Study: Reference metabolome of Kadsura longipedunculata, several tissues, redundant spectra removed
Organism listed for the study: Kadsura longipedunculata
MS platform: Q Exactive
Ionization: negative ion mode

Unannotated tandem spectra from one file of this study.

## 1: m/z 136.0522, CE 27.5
65.0132=1.5
65.0385=2.5
65.9972=1.0
67.0289=1.2
92.0495=1.0
93.0334=100.0
96.0320=1.0
106.0398=2.0
108.0206=2.2
109.0286=3.6
109.0398=1.4
122.0363=2.4
136.0521=48.4

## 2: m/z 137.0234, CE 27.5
65.0384=3.4
93.0333=100.0
94.0367=5.8
137.0235=9.5

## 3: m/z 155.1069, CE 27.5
55.0177=1.8
59.0124=1.5
65.0382=1.8
67.0175=1.3
69.0332=1.6
71.0125=3.1
73.0280=8.3
74.0017=1.6
74.0238=1.4
81.0335=7.2
83.0124=3.1
83.0490=17.3
84.0441=4.0
85.0282=2.1
86.0234=1.5
93.0333=100.0
94.0367=4.8
95.0125=2.0
96.0080=2.9
101.0141=1.5
109.0278=1.7
111.0074=2.0
111.0441=14.0
111.0806=1.5
114.0550=7.3
127.0024=3.1
137.0238=7.8
137.0960=3.5
140.0103=2.9
155.1068=71.3

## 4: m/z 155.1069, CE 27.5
55.0177=3.4
57.0330=1.2
58.0285=1.8
59.0124=1.0
65.0130=1.9
65.0383=2.7
69.0335=1.4
70.0287=1.1
71.0123=1.7
73.0283=3.9
74.0234=1.1
81.0332=5.2
83.0126=1.9
83.0490=14.3
84.0443=2.7
85.0282=1.3
93.0334=100.0
94.0365=5.3
95.0128=1.0
96.0080=1.7
101.0133=1.5
109.0285=2.5
111.0078=1.7
111.0441=12.4
114.0549=5.4
127.0028=1.6
129.0447=1.7
137.0235=8.1
137.0962=2.0
140.0107=2.3
155.1070=45.9

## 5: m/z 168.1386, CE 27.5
58.0285=100.0
59.0319=1.7
69.0333=1.1
97.0284=1.2
125.0234=11.0
153.0146=1.1
168.1385=7.1

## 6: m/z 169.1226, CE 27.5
57.0333=2.0
59.0125=2.2
61.9870=1.0
65.0019=1.9
67.0176=2.1
68.9969=3.2
69.0333=7.2
81.0334=3.4
83.0127=1.7
83.0489=1.2
85.0281=1.5
87.0077=1.1
95.0126=2.4
95.0493=1.6
97.0285=9.6
97.0647=2.7
99.0440=1.4
107.0490=2.9
109.0284=1.9
122.8931=4.6
123.0078=1.1
123.0442=2.0
124.0156=1.8
125.0234=100.0
125.0593=4.1
125.0960=3.8
125.9947=2.0
126.0266=5.9
127.0388=1.2
141.0182=1.1
151.0028=2.8
151.0396=2.7
151.1120=2.6
153.9901=4.4
154.0150=1.2
169.1225=71.4

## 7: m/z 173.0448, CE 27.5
55.0176=2.6
57.0332=2.8
58.0046=1.7
59.0125=2.1
65.0384=2.7
67.0178=1.6
69.0334=2.3
71.0126=9.7
71.0491=1.5
73.0282=55.8
74.0318=1.7
81.0333=7.0
83.0490=22.1
84.0522=1.4
85.0283=8.4
93.0334=100.0
94.0367=4.4
99.0076=12.7
99.0440=12.3
101.0234=1.0
109.0283=1.8
111.0077=1.5
111.0441=30.4
112.0474=1.5
124.9867=1.9
129.0182=4.4
137.0234=23.2
138.0268=1.5
142.9975=2.0
143.0343=2.9
155.0343=5.8
173.0444=7.3

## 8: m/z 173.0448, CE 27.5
55.0174=2.5
65.0383=3.1
71.0125=7.1
73.0282=52.6
81.0334=7.5
83.0489=24.1
85.0284=8.2
93.0334=100.0
94.0367=4.2
96.8852=2.6
99.0078=13.3
99.0440=10.6
111.0442=24.6
129.0180=3.1
137.0234=20.5
143.0331=2.2

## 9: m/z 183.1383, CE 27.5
59.0124=6.2
61.9868=3.8
67.0177=6.8
70.9237=5.3
70.9271=4.5
83.0491=5.6
95.0128=4.4
97.0280=5.8
111.0073=10.6
111.0441=3.4
112.0032=4.1
112.0392=8.9
112.9843=6.5
121.0649=7.5
122.0230=4.0
123.0436=4.4
124.0153=14.3
124.0394=7.8
137.0229=3.7
139.0392=6.1
139.0758=8.8
139.1121=3.5
140.0711=6.1
141.0176=3.7
164.9825=6.2
165.0544=4.8
168.0057=14.7
183.1384=100.0

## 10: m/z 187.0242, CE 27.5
59.0126=3.2
67.0176=1.7
68.9969=2.8
69.0332=1.7
71.0127=2.9
71.0491=1.9
81.0333=6.7
83.0126=2.9
85.0283=1.1
97.0283=1.8
98.0236=4.9
99.0076=2.2
99.0440=47.2
100.0473=1.1
100.0755=1.2
102.0549=4.6
114.0549=3.1
115.0390=9.3
116.0341=2.3
125.0234=100.0
125.0962=2.2
126.0266=5.8
127.0028=1.0
128.0344=4.9
142.0500=2.3
143.0341=10.4
144.0291=2.5
144.0659=2.1
187.0238=10.0

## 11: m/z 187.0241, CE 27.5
55.0175=5.0
57.0333=2.2
58.0285=2.0
59.0126=11.2
65.0021=1.9
67.0175=2.9
68.9969=4.8
69.0335=2.1
70.8813=2.5
71.0126=29.7
73.0281=2.2
75.0072=1.8
81.0332=5.5
83.0128=4.6
85.0281=3.8
89.0232=5.1
96.9919=2.5
97.0281=2.3
97.0650=3.5
99.0077=12.2
99.0440=46.2
100.0755=4.1
102.0549=14.0
111.0078=2.2
115.0392=7.8
125.0234=100.0
125.0961=24.7
126.0266=5.2
127.0024=6.1
128.0343=11.7
129.0182=1.8
143.0342=6.5
144.0656=3.7
169.0135=2.5
170.0447=3.0
187.0244=12.9

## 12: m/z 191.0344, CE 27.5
85.0283=7.0
87.0074=3.2
93.0334=2.0
111.0077=4.5
119.0490=1.8
121.0285=100.0
122.0318=6.7
127.0390=1.0
147.0443=7.0
191.0347=7.4

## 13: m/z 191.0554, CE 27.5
57.0331=1.1
59.0125=4.9
67.0177=1.8
69.0333=1.2
71.0126=2.9
73.0282=1.0
81.0334=1.7
83.0488=1.5
85.0283=34.1
86.0314=0.6
87.0075=6.3
93.0333=11.5
94.0368=0.7
95.0126=0.7
99.0074=0.5
99.0439=1.7
101.0235=0.7
108.0201=0.7
109.0286=2.4
111.0440=3.0
127.0391=4.8
171.0290=1.3
173.0445=2.1
191.0555=100.0

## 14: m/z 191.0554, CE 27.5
57.0333=1.3
59.0125=6.5
67.0176=2.1
69.0332=1.6
69.9653=1.8
71.0125=4.9
73.0282=2.5
81.0334=2.1
83.0492=2.8
85.0282=53.7
86.0316=1.8
87.0075=9.4
93.0334=16.4
94.0368=0.8
95.0128=0.6
99.0439=2.2
109.0284=4.5
111.0440=4.0
127.0391=8.5
155.0338=1.0
171.0298=2.3
173.0450=2.8
191.0554=100.0

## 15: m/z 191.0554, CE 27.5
57.0332=0.7
59.0125=3.8
67.0176=1.3
69.0332=0.8
71.0125=2.6
73.0281=1.3
81.0333=1.3
83.0491=1.3
85.0282=28.8
86.0316=0.8
87.0075=5.6
93.0333=10.2
94.0367=0.5
99.0441=1.1
101.0234=0.5
109.0284=2.1
111.0440=2.0
127.0390=5.2
137.0230=0.5
171.0291=1.7
173.0447=2.3
191.0554=100.0

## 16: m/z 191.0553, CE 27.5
59.0125=4.6
67.0175=1.5
69.0332=1.1
71.0125=2.6
73.0281=1.4
81.0331=1.8
83.0490=1.6
85.0282=32.6
86.0314=0.9
87.0075=7.0
93.0333=9.9
94.0365=0.6
99.0440=1.0
109.0282=2.8
111.0439=2.8
113.0228=0.5
127.0390=6.6
143.0335=0.6
163.0023=0.5
171.0294=1.9
173.0449=3.0
176.0103=0.5
191.0553=100.0

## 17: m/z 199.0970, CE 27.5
73.0282=4.1
135.0804=1.7
137.0962=8.4
155.1068=100.0
156.1102=7.7
199.0969=4.4

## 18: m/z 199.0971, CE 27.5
73.0283=3.4
135.0806=1.4
137.0963=8.8
155.1070=100.0
156.1104=8.7
199.0970=5.0

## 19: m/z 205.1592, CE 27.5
189.1281=1.9
205.1592=100.0

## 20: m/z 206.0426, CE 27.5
58.0284=11.0
59.0125=85.3
60.0158=14.7
68.9968=21.3
71.0125=61.1
72.0159=28.5
72.9917=52.2
73.0281=16.4
73.9951=9.4
75.0074=40.2
76.0109=10.0
83.0125=14.4
85.0282=20.9
87.0075=100.0
88.0109=18.5
99.0075=28.7
100.0108=12.9
101.0231=25.1
103.0023=11.5
111.0076=8.8
112.9867=18.0
113.0231=9.6
115.0030=29.4
116.0059=35.2
117.0180=12.3
128.0058=8.7
129.0183=28.0
130.9975=92.1
143.0343=10.4
144.0051=19.3
145.0133=59.5
146.0171=11.2
157.0132=19.0
177.0180=30.1
192.0421=32.8
206.0415=28.6

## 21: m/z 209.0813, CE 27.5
57.0333=2.0
59.0126=1.4
65.0020=3.1
81.0333=18.0
83.0125=3.1
83.0490=0.8
99.0804=1.9
101.0596=1.7
107.0127=2.7
121.0285=4.0
122.0364=6.0
123.0440=0.8
123.0805=7.5
125.0234=7.8
125.0598=13.9
126.0631=1.1
147.0806=0.7
151.0028=4.8
165.0913=64.0
166.0945=4.8
191.0704=2.6
209.0814=100.0

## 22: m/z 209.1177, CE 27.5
55.0175=3.0
57.0332=2.7
61.9871=6.2
80.0254=1.5
81.0334=5.3
83.0126=28.2
83.0490=5.2
92.9969=1.8
93.0333=3.0
94.0285=2.2
95.0492=1.8
97.0648=4.7
109.0286=1.8
121.0285=90.6
122.0314=4.4
123.0441=1.8
123.0805=2.8
124.0394=6.0
125.0962=21.5
126.0995=1.5
135.0438=2.1
135.0806=1.9
136.0157=1.7
136.9872=1.5
137.0597=2.0
161.0239=1.6
163.1116=10.2
165.0548=2.0
165.1273=4.5
179.0338=3.5
181.1225=2.4
191.1072=7.5
193.9848=2.8
194.0210=1.5
194.0576=1.9
209.1177=100.0

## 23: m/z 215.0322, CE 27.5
59.0125=72.3
71.0125=22.8
73.0284=23.9
85.0285=21.2
89.9371=19.0
93.0333=45.7
137.0233=26.1
144.0082=100.0

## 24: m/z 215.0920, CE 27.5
55.0175=1.3
59.0124=3.9
73.0282=100.0
74.0316=1.9
87.0075=1.2
93.0333=3.9
111.0440=1.2
117.0179=1.5
137.0240=1.6
141.0816=1.0
141.0916=4.1
144.0083=5.2
171.1020=50.7
172.1051=3.9
197.0813=1.1
215.0925=2.4

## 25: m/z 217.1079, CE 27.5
69.8978=1.3
73.0283=29.3
95.0493=1.3
97.0648=8.4
99.0807=1.1
125.0599=14.3
126.0631=1.1
143.0706=100.0
144.0738=5.5
155.1071=22.1
156.1108=1.6
199.0971=4.1
217.1078=32.2

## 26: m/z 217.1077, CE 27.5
55.0176=1.2
73.0282=29.8
95.0492=1.8
97.0648=12.1
99.0804=2.0
125.0597=15.3
143.0704=100.0
144.0735=5.5
155.1068=22.2
156.1099=1.6
199.0964=3.6
217.1077=24.8

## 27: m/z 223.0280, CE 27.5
59.9660=1.0
61.9869=0.9
73.0284=1.1
74.9895=16.4
75.9609=0.8
91.0391=0.5
93.0002=6.5
149.0087=13.9
150.0083=0.8
150.9874=0.7
206.9966=5.3
207.9979=0.8
223.0279=100.0

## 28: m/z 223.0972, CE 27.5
59.0125=8.9
71.0125=3.3
73.0282=12.0
91.0389=3.8
101.0232=3.8
131.0339=2.6
133.1014=3.3
135.1169=30.8
151.0389=2.8
161.0964=6.2
179.1071=100.0
180.1105=6.4

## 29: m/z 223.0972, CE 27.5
50.0602=1.8
59.0126=13.8
61.9870=2.1
64.9050=1.8
71.0127=8.2
73.0282=20.5
78.0173=1.6
85.0284=4.0
89.0235=6.7
91.0387=9.4
101.0235=5.0
108.0208=1.9
111.0440=2.0
121.0287=2.4
131.0342=6.7
133.1017=2.6
135.1169=29.0
149.0229=3.5
151.0396=4.1
161.0963=5.0
179.1070=100.0
180.1100=6.3
193.0138=5.5
196.0626=2.4
208.0375=5.5
223.0999=2.5

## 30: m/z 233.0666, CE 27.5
57.0333=1.2
59.0126=100.0
60.0159=1.8
67.0176=1.7
69.0335=1.1
71.0126=3.5
73.0283=2.0
81.0334=1.1
83.0491=1.2
85.0283=2.5
87.0077=5.7
93.0335=12.2
99.0077=1.4
104.0342=6.4
110.0239=2.3
111.0078=1.6
111.0442=5.6
112.0396=1.5
123.0443=1.5
127.0391=1.1
129.0184=2.1
136.0394=1.1
137.0237=1.2
155.0343=2.8
158.0812=1.2
173.0449=17.3
174.0494=1.3
188.0920=1.1
191.0558=1.7
216.0504=1.8
233.0664=17.3

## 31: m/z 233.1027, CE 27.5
55.0175=1.6
59.0125=16.1
71.0125=1.1
73.0282=100.0
74.0315=2.3
85.0282=10.9
93.0334=5.1
97.0647=1.9
129.0547=1.6
141.0550=6.0
153.0906=1.2
159.0654=70.9
160.0689=4.4
171.1018=7.0
173.0447=4.7
215.0921=7.7
233.1028=21.1

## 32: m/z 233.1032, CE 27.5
59.0126=5.0
74.9895=8.2
91.0210=1.0
93.0002=3.9
134.9930=9.0
136.9722=3.1
149.0087=78.9
150.0083=5.2
150.9876=1.4
159.0839=2.6
161.0633=4.5
173.0447=1.0
215.0564=1.1
217.0717=100.0
218.0732=11.6
233.1031=85.9

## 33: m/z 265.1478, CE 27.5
79.9559=2.1
96.9589=100.0
265.1477=75.8

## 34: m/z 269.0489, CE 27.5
120.9955=100.0
269.0471=1.8

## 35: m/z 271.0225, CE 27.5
51.0731=1.2
71.0123=2.5
78.9578=49.3
96.9685=100.0
117.9312=1.2
125.0232=1.3
142.9977=9.9
173.0085=2.6
184.1400=1.2
209.9932=1.2

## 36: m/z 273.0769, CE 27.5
57.0333=2.7
65.0019=5.0
81.0333=31.8
83.0126=9.6
93.0334=10.8
95.0492=1.3
107.0126=3.2
119.0492=23.9
120.0526=1.0
123.0442=49.6
124.0477=2.1
125.0235=13.4
135.0449=1.8
149.0236=1.4
151.0029=5.2
167.0342=100.0
168.0377=3.8
179.0343=8.7
189.0550=4.1
211.0758=1.1
229.0861=1.5
273.0769=61.3

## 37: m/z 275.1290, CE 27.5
58.0045=8.5
59.0125=4.5
71.0123=3.0
83.0489=2.6
87.0438=3.7
95.0490=3.9
97.0646=6.6
99.0439=4.8
113.0596=10.0
125.0598=5.8
177.0188=2.4
185.9475=2.0
203.1426=3.7
231.1374=3.2
245.0445=3.8
275.1290=100.0

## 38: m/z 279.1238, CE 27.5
57.0332=8.0
81.0333=4.1
83.0489=4.7
87.0441=6.4
97.0281=9.1
99.0441=6.4
111.0439=4.9
119.0492=19.4
121.0649=6.1
125.0598=10.4
133.0498=22.3
136.0520=20.3
139.0754=7.4
145.0286=21.3
151.0756=100.0
151.1117=11.5
152.0787=4.8
163.0393=34.3
168.0783=27.1
169.0866=11.2
171.1171=5.9
173.0961=6.8
179.0704=5.5
179.1066=4.9
184.0885=17.4
187.1118=14.8
189.1278=12.8
199.1121=12.4
201.0911=8.4
202.0992=4.3
205.1229=39.2
215.1068=5.8
217.1229=57.3
218.1258=4.9
235.1335=7.3
279.1248=15.4

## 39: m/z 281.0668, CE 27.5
53.0736=1.6
59.0125=17.8
71.0127=3.7
72.9920=3.5
75.0075=28.5
77.0764=1.6
85.0283=1.8
87.0075=2.2
89.0234=2.1
96.9592=2.7
101.0235=1.8
111.0442=4.5
117.0183=3.1
119.0492=62.9
135.0289=100.0
136.0324=2.9
136.0517=2.4
151.0756=6.3
161.0450=1.7
163.0392=75.7
164.0427=3.3
201.1300=1.9
237.1498=3.8
254.2965=1.8

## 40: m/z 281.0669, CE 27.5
59.0126=14.0
71.0126=2.4
72.9917=1.4
75.0076=5.5
85.0285=1.2
93.0334=1.6
96.9591=2.9
101.0233=3.3
112.0665=1.3
117.0178=2.4
119.0492=71.7
120.0525=2.4
134.0369=3.0
135.0289=26.3
149.0604=1.9
161.0449=1.4
163.0392=100.0
164.0427=3.9
178.0263=1.9
193.0498=3.6
237.1494=2.1
245.0211=1.5
